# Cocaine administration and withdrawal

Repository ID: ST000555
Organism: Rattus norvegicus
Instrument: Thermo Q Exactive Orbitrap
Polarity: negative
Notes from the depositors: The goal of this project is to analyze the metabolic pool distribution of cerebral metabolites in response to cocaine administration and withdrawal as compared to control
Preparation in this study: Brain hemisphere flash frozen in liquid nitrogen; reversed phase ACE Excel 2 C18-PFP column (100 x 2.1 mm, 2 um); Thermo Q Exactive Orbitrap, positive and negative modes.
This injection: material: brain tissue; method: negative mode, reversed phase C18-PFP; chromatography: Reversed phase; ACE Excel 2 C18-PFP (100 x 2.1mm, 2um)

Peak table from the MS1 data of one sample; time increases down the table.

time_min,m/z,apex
0.67,397.0,8.1e4
0.67,372.2,6.7e4
0.67,381.1,5.5e4
0.67,402.9,5.2e4
0.67,350.3,4.5e4
0.67,263.0,4.4e4
0.68,164.0,2.4e5
0.68,344.0,2.4e5
0.68,87.0,1.6e5
0.68,351.0,1.1e5
0.69,128.1,4.0e5
0.69,308.1,1.4e5
0.69,347.0,1.1e5
0.69,376.1,9.2e4
0.69,315.2,8.1e4
0.69,385.1,7.8e4
0.69,353.1,5.6e4
0.69,354.1,5.1e4
0.69,373.0,2.0e5
0.69,547.0,5.3e4
0.69,379.0,5.0e4
0.69,349.1,4.9e4
0.70,167.0,4.7e6
0.70,357.0,1.8e5
0.70,173.1,1.6e5
0.70,540.6,8.7e4
0.70,524.5,5.3e4
0.70,714.6,5.2e4
0.70,692.4,4.0e4
0.71,335.0,1.2e6
0.71,91.0,2.3e6
0.71,509.0,3.5e5
0.71,135.0,1.9e5
0.72,154.0,3.7e5
0.72,280.9,4.0e4
0.73,340.9,4.2e5
0.73,683.0,2.0e5
0.73,496.1,1.7e5
0.73,515.1,1.1e5
0.73,221.1,5.6e4
0.73,114.0,4.8e5
0.73,844.9,5.1e4
0.74,166.0,1.4e5
0.75,158.0,5.8e4
0.76,316.2,4.9e4
0.78,408.0,5.4e4
0.79,253.1,1.5e6
0.79,507.0,2.4e5
0.79,427.1,8.5e4
0.80,756.7,4.5e4
0.81,503.1,2.2e6
0.81,677.1,1.9e5
0.81,341.0,1.1e5
0.81,383.2,5.1e4
0.81,425.0,4.6e4
0.81,256.2,4.2e4
0.82,389.1,1.0e5
0.84,266.1,5.1e4
0.84,116.0,4.2e5
0.84,222.0,6.1e4
0.85,179.0,1.4e5
0.86,304.0,1.5e5
0.87,665.0,1.0e6
0.88,151.0,1.4e5
0.88,817.0,6.8e4
0.88,235.0,5.8e4
0.91,415.2,2.7e5
0.93,196.1,3.2e5
0.93,862.0,1.8e5
0.93,393.1,3.9e4
0.95,201.1,5.3e4
0.96,283.1,9.1e4
0.97,305.0,5.4e4
1.00,181.0,1.6e5
1.00,192.0,1.5e5
1.00,148.0,6.6e4
1.03,349.2,4.2e4
1.03,827.1,1.4e6
1.03,978.9,1.6e5
1.04,151.0,4.7e5
1.05,357.1,5.7e4
1.05,405.2,3.9e4
1.08,183.0,8.3e4
1.08,165.0,4.5e4
1.09,122.0,4.6e4
1.18,989.2,1.4e6
1.18,494.3,5.1e4
1.20,180.0,6.9e4
1.20,168.0,5.2e4
1.25,223.0,2.1e5
1.25,206.0,4.0e4
1.26,242.1,7.3e4
1.33,236.1,8.1e4
1.33,656.3,4.8e4
1.33,385.1,4.5e4
1.34,130.0,2.8e5
1.34,737.3,1.4e5
1.36,818.4,3.5e5
1.36,278.1,2.9e5
1.36,557.0,2.0e5
1.36,188.0,4.1e4
1.36,899.4,4.4e5
1.37,980.5,3.7e5
1.37,318.0,1.2e5
1.38,521.9,1.4e5
1.39,438.0,4.3e4
1.39,243.0,1.0e6
1.39,133.0,7.0e5
1.39,111.0,6.1e5
1.39,486.9,5.5e5
1.39,377.1,5.0e4
1.40,130.0,4.2e5
1.40,393.1,7.7e4
1.40,220.1,5.0e4
1.41,462.1,5.3e4
1.43,218.1,1.3e6
1.43,437.0,3.0e5
1.44,232.0,5.8e4
1.44,204.0,4.4e4
1.46,384.2,8.3e4
1.46,247.1,1.3e5
1.47,243.1,4.1e4
1.48,443.2,2.6e5
1.48,167.0,4.0e4
1.49,314.1,6.5e4
1.49,283.2,4.8e4
1.52,405.1,2.8e5
1.52,811.1,6.5e4
1.53,673.2,1.9e5
1.54,267.1,3.6e6
1.54,534.9,7.4e5
1.54,802.9,4.5e5
1.54,275.1,2.1e5
1.54,135.0,6.6e4
1.54,542.9,4.2e4
1.55,208.0,5.5e4
1.56,429.2,2.0e5
1.56,697.0,1.0e5
1.56,859.1,4.4e4
1.57,380.2,2.3e5
1.57,761.0,5.3e4
1.59,282.1,1.1e6
1.59,565.0,1.2e5
1.59,847.9,8.6e4
1.59,412.1,7.5e4
1.59,203.0,6.1e4
1.62,251.1,4.9e4
1.63,344.0,8.3e4
1.64,274.1,4.0e4
1.65,157.1,4.6e4
1.65,437.2,4.0e4
1.67,176.0,4.4e4
1.69,369.1,1.1e5
1.70,238.0,1.5e5
1.74,267.1,1.7e5
1.74,416.1,9.4e4
1.74,279.1,6.3e4
1.76,426.2,5.4e4
1.76,313.1,4.6e4
1.77,369.2,1.6e5
1.78,292.1,5.3e5
1.78,585.0,5.2e5
1.78,207.0,7.8e4
1.78,584.4,6.0e4
1.78,202.1,5.3e4
1.80,395.2,9.3e4
1.80,281.1,4.0e4
1.82,233.0,6.6e5
1.82,243.1,4.4e4
1.84,296.1,7.5e4
1.84,364.2,4.1e4
1.86,352.1,5.8e4
1.87,411.1,6.5e4
1.88,453.2,8.2e4
1.90,172.1,9.4e5
1.90,171.3,7.6e4
1.90,218.1,4.9e4
1.92,369.1,4.6e4
1.92,549.1,4.0e4
1.93,164.0,5.9e5
1.93,368.2,8.5e4
1.94,274.1,4.3e5
1.95,217.0,1.1e5
1.96,222.0,2.3e5
1.96,178.1,7.5e4
1.96,489.1,4.6e4
1.97,266.0,4.2e4
2.00,680.3,5.5e4
2.00,345.1,1.1e5
2.02,313.1,5.0e4
2.04,173.0,4.6e4
2.04,331.1,4.3e4
2.04,258.0,2.3e5
2.04,235.1,6.8e4
2.04,337.1,4.0e4
2.05,518.2,4.4e5
2.05,777.0,7.8e4
2.07,680.2,4.9e4
2.10,188.0,3.3e5
2.10,326.1,1.6e5
